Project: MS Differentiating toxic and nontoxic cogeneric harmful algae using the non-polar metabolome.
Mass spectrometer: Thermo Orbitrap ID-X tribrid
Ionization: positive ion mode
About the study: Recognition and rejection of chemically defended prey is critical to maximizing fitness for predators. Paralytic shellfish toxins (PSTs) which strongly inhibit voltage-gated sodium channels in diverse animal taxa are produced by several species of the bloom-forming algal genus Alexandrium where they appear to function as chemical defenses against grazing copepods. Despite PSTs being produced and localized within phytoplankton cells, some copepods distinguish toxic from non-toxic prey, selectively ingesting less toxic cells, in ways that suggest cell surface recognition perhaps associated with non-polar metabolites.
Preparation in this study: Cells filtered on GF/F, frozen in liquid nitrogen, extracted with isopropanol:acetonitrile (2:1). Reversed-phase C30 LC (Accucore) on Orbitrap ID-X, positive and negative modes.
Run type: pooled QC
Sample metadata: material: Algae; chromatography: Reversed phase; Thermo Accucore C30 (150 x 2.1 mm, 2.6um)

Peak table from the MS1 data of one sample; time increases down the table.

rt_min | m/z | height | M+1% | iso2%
2.23 | 430.389 | 1.6e6 | 35 | -
2.23 | 439.378 | 1.4e6 | 30 | -
2.23 | 470.420 | 1.2e6 | 23 | -
2.23 | 788.567 | 8.8e5 | 52 | -
2.23 | 367.321 | 7.6e5 | - | -
2.23 | 540.462 | 7.0e5 | 56 | -
2.23 | 512.467 | 6.9e5 | - | -
2.23 | 425.363 | 6.3e5 | - | -
2.23 | 528.462 | 6.1e5 | - | -
2.23 | 914.599 | 5.8e5 | 64 | -
2.23 | 612.484 | 5.6e5 | - | -
2.24 | 774.552 | 3.2e6 | 52 | 16
2.24 | 772.521 | 2.2e6 | 53 | -
2.24 | 615.404 | 1.5e6 | 42 | -
2.24 | 456.405 | 1.1e6 | 36 | -
2.24 | 666.458 | 1.1e6 | 36 | -
2.24 | 461.360 | 8.0e5 | - | -
2.24 | 756.456 | 5.6e5 | 74 | -
2.25 | 816.490 | 3.8e6 | 45 | 10
2.25 | 482.405 | 3.4e6 | 29 | -
2.25 | 371.101 | 2.5e6 | 30 | 16
2.25 | 680.473 | 2.3e6 | 41 | -
2.25 | 582.207 | 2.0e6 | 33 | 22
2.25 | 898.604 | 2.0e6 | 46 | -
2.25 | 868.557 | 1.8e6 | 51 | -
2.25 | 882.609 | 1.8e6 | 64 | -
2.25 | 298.347 | 1.7e6 | 24 | -
2.25 | 442.389 | 1.3e6 | 36 | -
2.25 | 694.489 | 1.1e6 | 29 | -
2.25 | 821.445 | 9.6e5 | 57 | -
2.25 | 487.361 | 8.4e5 | - | -
2.25 | 526.483 | 6.7e5 | - | -
2.25 | 882.573 | 6.6e5 | - | -
2.25 | 794.503 | 6.2e5 | - | -
2.26 | 892.555 | 1.4e6 | 41 | -
2.26 | 443.334 | 1.3e6 | 22 | -
2.26 | 537.149 | 9.1e5 | - | -
2.26 | 803.434 | 8.9e5 | 58 | -
2.26 | 284.331 | 7.0e5 | - | -
2.26 | 892.657 | 5.6e5 | - | -
2.27 | 381.420 | 4.2e6 | 35 | -
2.27 | 438.379 | 3.1e6 | 29 | -
2.27 | 896.588 | 1.2e6 | - | -
2.27 | 802.547 | 9.9e5 | 41 | -
2.27 | 669.454 | 8.4e5 | 44 | -
2.27 | 848.631 | 7.9e5 | - | -
2.27 | 568.494 | 6.0e5 | - | -
2.27 | 582.509 | 6.0e5 | - | -
2.27 | 691.468 | 5.5e5 | 102 | -
2.28 | 394.353 | 2.6e6 | - | -
2.28 | 377.326 | 1.5e6 | - | -
2.28 | 804.605 | 1.3e6 | 49 | -
2.28 | 636.447 | 8.2e5 | - | -
2.28 | 554.478 | 8.0e5 | - | -
2.28 | 786.552 | 7.9e5 | 41 | -
2.28 | 647.441 | 7.9e5 | 78 | -
2.28 | 682.489 | 7.5e5 | 53 | -
2.28 | 854.555 | 7.4e5 | 45 | -
2.28 | 399.308 | 7.3e5 | - | -
2.28 | 676.500 | 6.9e5 | - | -
2.28 | 524.467 | 6.4e5 | 33 | -
2.29 | 760.578 | 1.8e6 | 35 | -
2.29 | 333.300 | 1.6e6 | - | -
2.29 | 289.216 | 1.2e6 | - | -
2.29 | 786.537 | 9.3e5 | 51 | -
2.29 | 488.794 | 8.8e5 | 72 | -
2.29 | 625.428 | 7.2e5 | 91 | -
2.29 | 783.552 | 5.8e5 | - | -
2.29 | 426.394 | 5.6e5 | - | -
2.30 | 818.505 | 3.2e6 | 51 | 17
2.30 | 1008.589 | 3.0e6 | 61 | 26
2.30 | 716.552 | 1.9e6 | 45 | -
2.30 | 800.495 | 1.9e6 | 48 | -
2.30 | 350.327 | 1.2e6 | 21 | -
2.30 | 603.415 | 9.7e5 | 66 | -
2.30 | 487.795 | 8.1e5 | 50 | -
2.31 | 772.536 | 3.0e6 | 47 | 12
2.31 | 990.579 | 7.9e5 | 73 | -
2.31 | 790.547 | 7.8e5 | 35 | -
2.31 | 1013.545 | 5.6e5 | 70 | -
2.32 | 353.341 | 2.7e6 | 23 | -
2.32 | 672.526 | 2.3e6 | 35 | -
2.32 | 805.450 | 2.0e6 | 44 | -
2.32 | 540.387 | 2.0e6 | - | -
2.32 | 495.802 | 1.9e6 | 42 | -
2.32 | 502.810 | 1.8e6 | 65 | -
2.32 | 501.811 | 1.7e6 | 52 | -
2.32 | 784.468 | 1.6e6 | - | -
2.32 | 714.390 | 1.5e6 | 32 | -
2.32 | 798.481 | 1.3e6 | 54 | -
2.32 | 494.803 | 1.2e6 | 58 | -
2.32 | 559.388 | 9.7e5 | - | -
2.32 | 807.466 | 8.8e5 | 78 | -
2.32 | 823.461 | 8.5e5 | - | -
2.32 | 824.464 | 7.6e5 | - | -
2.32 | 422.348 | 7.2e5 | - | -
2.32 | 526.447 | 7.1e5 | 47 | -
2.32 | 784.557 | 6.3e5 | - | -
2.32 | 820.557 | 6.1e5 | - | -
2.32 | 581.401 | 6.1e5 | 59 | -
